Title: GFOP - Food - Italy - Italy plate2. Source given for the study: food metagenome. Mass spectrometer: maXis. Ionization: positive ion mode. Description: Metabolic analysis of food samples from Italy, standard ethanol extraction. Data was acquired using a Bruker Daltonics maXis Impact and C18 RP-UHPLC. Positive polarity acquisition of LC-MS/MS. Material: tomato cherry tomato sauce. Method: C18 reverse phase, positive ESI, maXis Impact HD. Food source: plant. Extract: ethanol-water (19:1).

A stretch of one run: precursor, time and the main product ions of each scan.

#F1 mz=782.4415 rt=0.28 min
strong (>30%): 254.823 256.820 258.820 372.737 374.733 430.698 432.695
medium (5-30%): 80.949 96.922 196.864 198.862 312.781 314.776 316.777 362.788 376.728 428.696 434.688 488.658 490.652 548.609 550.609

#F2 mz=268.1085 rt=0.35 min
strong (>30%): 136.061
medium (5-30%): 121.065 137.047 137.064 164.070 182.080
weak (<5%): 87.044 119.035 120.080 138.090 146.059 152.068 178.085

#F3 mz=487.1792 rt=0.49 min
strong (>30%): 255.083
medium (5-30%): 237.072 253.069 256.086
weak (<5%): 114.101 192.102 206.119 238.074 257.089 359.140

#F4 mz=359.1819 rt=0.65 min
strong (>30%): 114.102
medium (5-30%): 97.076 115.103 130.097 158.092 261.122
weak (<5%): 70.066 72.083 116.070 164.071 260.139 261.169 262.116 277.164 279.132 304.132

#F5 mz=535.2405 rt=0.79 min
strong (>30%): 114.102
medium (5-30%): 115.102 120.079 180.100 206.116 208.095 208.134 250.107 310.127 431.230 459.223 460.227 491.258 503.209
weak (<5%): 207.119 251.114 277.164 305.169 415.234 424.192 432.229 504.217

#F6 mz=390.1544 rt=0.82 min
strong (>30%): 150.054 304.118 390.154
medium (5-30%): 87.042 151.060 256.056 286.108 305.121 318.133
weak (<5%): 114.100 137.059 268.095

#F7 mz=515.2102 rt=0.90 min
strong (>30%): 269.099
medium (5-30%): 251.088 270.103

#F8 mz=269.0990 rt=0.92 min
strong (>30%): 206.080 224.091
medium (5-30%): 114.103 118.066 166.085 178.086 206.116 207.084 209.068 211.084 225.095 267.148 269.097
weak (<5%): 91.054 120.081 134.059 146.058 148.074 150.052 151.060 164.069 179.093

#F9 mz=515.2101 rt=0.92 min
strong (>30%): 269.099
medium (5-30%): 251.088 270.102
weak (<5%): 271.105

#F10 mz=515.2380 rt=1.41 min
strong (>30%): 206.117 471.248
medium (5-30%): 207.121 266.141 385.214 386.213 427.259 472.252
weak (<5%): 120.079 267.148 278.138 299.175

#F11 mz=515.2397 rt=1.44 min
strong (>30%): 206.116 471.251
medium (5-30%): 120.082 207.119 236.113 266.143 278.137 385.210 386.212 427.257 455.136 472.252

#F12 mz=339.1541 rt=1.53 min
strong (>30%): 196.097 339.156
medium (5-30%): 97.075 114.102 115.105 169.047 178.085 197.099 293.150
weak (<5%): 243.055

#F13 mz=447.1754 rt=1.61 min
strong (>30%): 304.116 447.176
medium (5-30%): 150.054 219.064 251.085 286.104 305.123 401.174
weak (<5%): 116.071 151.059 220.065 256.062 400.183 402.180

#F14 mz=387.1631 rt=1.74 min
strong (>30%): 387.161
medium (5-30%): 135.076 180.099 193.083 206.081 211.091 217.068

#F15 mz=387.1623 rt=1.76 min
strong (>30%): 387.161
medium (5-30%): 153.088 193.083 194.089 199.060 206.080 211.094 217.068
weak (<5%): 178.085 180.099 192.062 274.107 345.145

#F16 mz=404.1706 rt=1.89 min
strong (>30%): 164.070 404.171
medium (5-30%): 165.074 300.123 318.132
weak (<5%): 87.044 150.055 151.061 152.065 213.110 231.116 268.098 270.075 271.081 286.103 301.124 319.136

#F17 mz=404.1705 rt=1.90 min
strong (>30%): 164.071 404.171
medium (5-30%): 87.044 165.076 300.123 318.133
weak (<5%): 120.083 137.057 150.052 152.069 158.093 268.099 270.077 285.098 286.109 301.125 319.138

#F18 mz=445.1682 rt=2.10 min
strong (>30%): 445.168
medium (5-30%): 217.067 229.049 251.089 269.098 325.154 443.215
weak (<5%): 294.124 326.167 428.226

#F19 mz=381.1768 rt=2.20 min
strong (>30%): 140.118 381.177
medium (5-30%): 70.065 138.057 141.121 235.107 278.113
weak (<5%): 97.076 221.092 236.110 264.097 277.164

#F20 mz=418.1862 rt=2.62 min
strong (>30%): 332.150 418.185
medium (5-30%): 260.093 287.086 297.120 302.102 303.106 328.117 371.121 373.136 374.199 399.114 400.168 401.102 415.187 416.195
weak (<5%): 114.100 210.128 333.148 374.142 400.105

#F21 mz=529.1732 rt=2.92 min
strong (>30%): 301.072
medium (5-30%): 251.088 302.075 303.072
weak (<5%): 226.022 252.091

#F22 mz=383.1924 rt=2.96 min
strong (>30%): 114.102
medium (5-30%): 97.076 115.105 230.129 248.137 307.178
weak (<5%): 72.082 228.122 246.158 247.149 280.155 289.167 290.156 308.177 371.069

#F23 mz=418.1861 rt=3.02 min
strong (>30%): 178.085 418.185
medium (5-30%): 114.101 285.160 332.149 333.151 415.185
weak (<5%): 87.045 134.057 164.067 179.086 253.131 254.137 284.091 286.109 300.124 311.142 314.139 315.139 329.153 371.195 416.188

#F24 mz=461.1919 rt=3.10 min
strong (>30%): 318.133 461.191
medium (5-30%): 164.070 300.122 319.137 415.185 416.188
weak (<5%): 114.103 116.069 165.075 205.046 270.073 286.108 304.118 320.139 450.115

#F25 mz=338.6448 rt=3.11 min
strong (>30%): 114.102 164.070 280.080
medium (5-30%): 72.082 97.075 137.057 165.071 234.073 236.093 251.116 261.177 266.072 281.086 282.089 298.093
weak (<5%): 166.083 190.087 204.106 238.103 293.186 299.093 325.154

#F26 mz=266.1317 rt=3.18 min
strong (>30%): 166.086
medium (5-30%): 151.062 167.089
weak (<5%): 106.064 107.072 120.080 134.059 148.074 176.069 178.085 180.100 192.103 204.101

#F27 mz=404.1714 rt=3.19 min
strong (>30%): 318.133 404.171
medium (5-30%): 114.102 164.070 250.106 251.115 268.097 286.107 319.137
weak (<5%): 87.044 120.079 137.059 163.075 165.075 225.079 240.101 269.097 287.109 300.122 304.118 310.126 320.141

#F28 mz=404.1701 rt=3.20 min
strong (>30%): 318.132 404.170
medium (5-30%): 114.102 137.058 164.070 165.076 250.106 251.114 268.098 286.107 287.107 319.135
weak (<5%): 72.082 87.044 120.082 222.091 225.076 240.100 269.101 300.122 304.119 347.123

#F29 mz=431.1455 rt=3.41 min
strong (>30%): 221.078
medium (5-30%): 114.103 137.058 164.070 180.099 199.096 222.080 223.094 235.093 277.116 387.154
weak (<5%): 119.047 135.079 154.072 161.076 206.117 239.089 251.138 316.117 318.101 371.197 431.148

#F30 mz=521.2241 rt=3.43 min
strong (>30%): 114.102
medium (5-30%): 87.046 97.075 137.059 150.056 167.071 304.116 417.218 519.232
weak (<5%): 115.108 236.088 251.113 328.117

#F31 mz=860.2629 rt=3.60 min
strong (>30%): 552.150 860.262
medium (5-30%): 466.114 553.154 554.150 714.205
weak (<5%): 114.102 239.124 715.214

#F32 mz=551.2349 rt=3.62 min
strong (>30%): 114.102
medium (5-30%): 115.104 197.080 447.225 551.237
weak (<5%): 72.081 97.075 137.058 250.103 448.225

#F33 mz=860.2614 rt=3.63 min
strong (>30%): 552.152 553.153 860.262
medium (5-30%): 114.102 510.133 554.134 619.264 620.265 714.240 715.236 716.181 717.183 858.272
weak (<5%): 716.239

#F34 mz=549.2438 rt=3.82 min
strong (>30%): 114.102 266.138 285.130 547.243 549.241
medium (5-30%): 121.064 137.059 178.086 192.100 193.108 218.118 238.105 250.109 251.112 262.107 265.131 286.137 313.192 371.195 503.242 515.199 546.245

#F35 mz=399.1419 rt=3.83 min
strong (>30%): 114.101 137.059 164.070 357.178 399.140
medium (5-30%): 91.056 97.075 115.104 119.047 121.066 138.063 178.086 179.090 180.099 192.104 202.062 206.117 264.124 265.130 266.138 325.153 358.183

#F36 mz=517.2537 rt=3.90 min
strong (>30%): 114.102
medium (5-30%): 97.076 115.105 137.058 151.035 177.056 207.123 251.138 514.257 517.250
weak (<5%): 72.082 121.063 164.071 178.087 206.116 237.105 249.124 265.131 295.129 318.134 332.150 515.249

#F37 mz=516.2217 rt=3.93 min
strong (>30%): 114.102
medium (5-30%): 97.076 115.104 137.059
weak (<5%): 72.080 116.070 130.094 138.064 164.068 178.084 192.102 207.127 220.134 249.119 250.108 260.137 268.128 269.135 293.162 308.121 473.244 514.246

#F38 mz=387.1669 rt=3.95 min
strong (>30%): 137.058
medium (5-30%): 91.053 114.102 119.048 138.062 164.070 165.076 178.089 179.090 180.105 192.100 193.111 206.119 250.108 251.115 252.125 266.135
weak (<5%): 120.051 123.046 166.085 341.140 385.205

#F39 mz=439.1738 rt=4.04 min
strong (>30%): 114.102 119.048 137.059
medium (5-30%): 87.043 91.055 138.062 164.070 167.070 178.087 194.117 206.119 208.131 236.105 245.129 250.107 251.113 252.127 265.135 316.121 323.163 325.154 357.185

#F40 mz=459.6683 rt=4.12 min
strong (>30%): 137.058
medium (5-30%): 91.054 114.102 115.104 119.048 121.064 138.060 164.067 178.084 192.099 193.110 206.112 249.124 251.106 252.120 264.122 275.101 371.191 383.159 389.174 402.158 443.219

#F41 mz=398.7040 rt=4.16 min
strong (>30%): 114.102 137.059 251.112 266.138 398.702
medium (5-30%): 87.044 91.056 121.064 164.071 165.077 178.086 180.101 234.111 250.106 252.121 253.129 264.121 265.126 267.138 313.127 339.672 355.238

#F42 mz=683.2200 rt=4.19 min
strong (>30%): 114.102
medium (5-30%): 115.105 579.209 683.218
weak (<5%): 137.060 251.151 329.065 580.211

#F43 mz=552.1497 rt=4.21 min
strong (>30%): 466.113 552.150
medium (5-30%): 114.102 137.059 434.090 467.118
weak (<5%): 87.044 119.049 121.063 164.068 194.117 250.106 251.113 378.096 406.089 435.090 438.116 452.091 468.116 510.138 549.222

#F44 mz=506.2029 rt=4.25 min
strong (>30%): 114.102 137.058 167.069 280.152 447.176
medium (5-30%): 119.047 164.067 165.053 168.071 178.085 194.044 206.078 208.059 234.149 250.107 251.112 267.095 278.139 281.112 304.116 433.162 448.180

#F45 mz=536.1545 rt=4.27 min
strong (>30%): 450.118 536.155
medium (5-30%): 137.059 418.091 451.121 494.142
weak (<5%): 87.044 114.102 147.044 192.100 251.113 287.052 329.063 362.102 390.097 452.125 466.146

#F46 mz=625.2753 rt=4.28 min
strong (>30%): 622.029
medium (5-30%): 477.989 540.005 581.285 623.032 623.261 625.274
weak (<5%): 207.124 331.953 393.971 413.977 455.987 469.196 475.991 541.008 558.015 582.288

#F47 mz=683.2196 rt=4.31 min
strong (>30%): 114.102
medium (5-30%): 137.058 234.146 329.070 681.304
weak (<5%): 97.077 293.175 579.210 680.264 680.307 683.210

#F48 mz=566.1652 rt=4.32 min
strong (>30%): 566.166
medium (5-30%): 121.064 137.059 177.053 178.086 207.125 264.124 480.129 481.134 535.235
weak (<5%): 87.046 114.103 179.088 208.130 265.128 285.156 313.071 313.150 448.101 450.120 521.159 522.144

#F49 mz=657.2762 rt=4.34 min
strong (>30%): 114.102
medium (5-30%): 115.106 137.058 167.071 205.043 251.149 266.136 293.171 417.211 491.213 654.255 655.267
weak (<5%): 91.052 175.068 193.110 237.098 250.114 251.115 418.219 492.223 581.219

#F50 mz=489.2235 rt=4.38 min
strong (>30%): 236.092 415.186
medium (5-30%): 114.102 137.059 150.054 166.086 178.086 210.075 237.098 238.104 250.108 251.113 252.120 329.150 371.197 397.177 416.189 429.200
weak (<5%): 146.059 268.134 372.201 457.198

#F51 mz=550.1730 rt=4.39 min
strong (>30%): 137.059 550.170
medium (5-30%): 114.102 178.087 250.110 264.124 464.136
weak (<5%): 119.048 121.063 138.061 162.062 164.067 179.089 266.139 287.057 312.089 398.123 432.094 462.187 465.137 466.117 548.269

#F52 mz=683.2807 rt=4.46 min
strong (>30%): 639.291 683.282
medium (5-30%): 114.102 137.058 178.086 264.123 265.131 266.137 343.163 357.183 443.218 444.223 607.268 640.293 641.297
weak (<5%): 267.143 290.142 300.123 429.199 565.255 608.276 680.281

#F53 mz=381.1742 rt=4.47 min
strong (>30%): 114.102 137.059
medium (5-30%): 91.055 97.074 115.104 119.048 121.064 148.076 164.070 178.086 192.098 193.107 208.132 250.111 252.122 302.137

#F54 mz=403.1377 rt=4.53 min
strong (>30%): 114.101 137.058 403.139
medium (5-30%): 91.053 105.068 119.048 120.079 121.064 138.064 151.038 164.071 165.073 179.095 180.102 193.107 206.116 208.131 236.171 270.147 280.153 313.071 314.075

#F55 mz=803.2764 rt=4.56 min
strong (>30%): 114.101 761.326
medium (5-30%): 115.105 137.058 192.106 287.058 388.175 411.191 563.219 564.213 565.257 607.265 636.276 651.264 652.288 691.320 762.331 803.278

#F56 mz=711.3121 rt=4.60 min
strong (>30%): 711.312
medium (5-30%): 250.106 266.137 290.138 515.239
weak (<5%): 251.110 264.120 265.131 267.141 291.141 372.146 415.189 429.201 471.246 516.241 551.235 637.276 638.279 679.285 680.292 708.301 709.306

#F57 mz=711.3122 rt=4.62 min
strong (>30%): 711.313
medium (5-30%): 250.106 265.130 266.137 290.138 515.238
weak (<5%): 137.059 251.115 264.123 267.141 291.142 372.146 403.079 415.186 429.204 471.248 516.240 637.278 638.279 679.289 708.299 709.303

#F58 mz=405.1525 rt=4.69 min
strong (>30%): 137.059 405.152
medium (5-30%): 91.055 114.099 119.049 138.062 164.071 208.133 236.139 251.111 262.184 325.152 326.157 351.134 383.159 384.165 403.139
weak (<5%): 178.084 357.173

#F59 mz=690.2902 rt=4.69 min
strong (>30%): 688.276 690.292
medium (5-30%): 114.102 137.059 552.223 554.241
weak (<5%): 121.064 208.130 250.108 265.128 300.123 347.110 436.173 437.185 468.207 496.233 553.223 555.245 556.254 687.338

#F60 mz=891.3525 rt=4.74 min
strong (>30%): 891.355
medium (5-30%): 693.265 695.279 889.341
weak (<5%): 238.105 250.107 292.119 302.100 446.179 456.165 457.172 470.184 499.213 541.219 609.243 694.271 696.285 737.294 738.294 817.318 859.333 860.331

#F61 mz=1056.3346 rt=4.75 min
strong (>30%): 329.064 552.152
medium (5-30%): 224.092 226.076 330.069 346.129 355.081 356.083 362.122 418.144 420.168 491.118 553.156 580.145 581.148 674.196 675.184 714.205 715.199 716.198 748.223 860.260

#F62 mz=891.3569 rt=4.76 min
strong (>30%): 891.355
medium (5-30%): 695.281 889.342
weak (<5%): 114.102 238.106 250.106 372.147 445.167 446.178 456.168 470.176 499.208 541.219 607.223 609.248 693.263 696.283 697.278 737.292 738.298 817.320 859.330

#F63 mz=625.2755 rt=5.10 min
strong (>30%): 622.029
medium (5-30%): 540.006 623.031
weak (<5%): 393.971 413.976 415.972 455.987 475.994 477.989 541.010 558.016
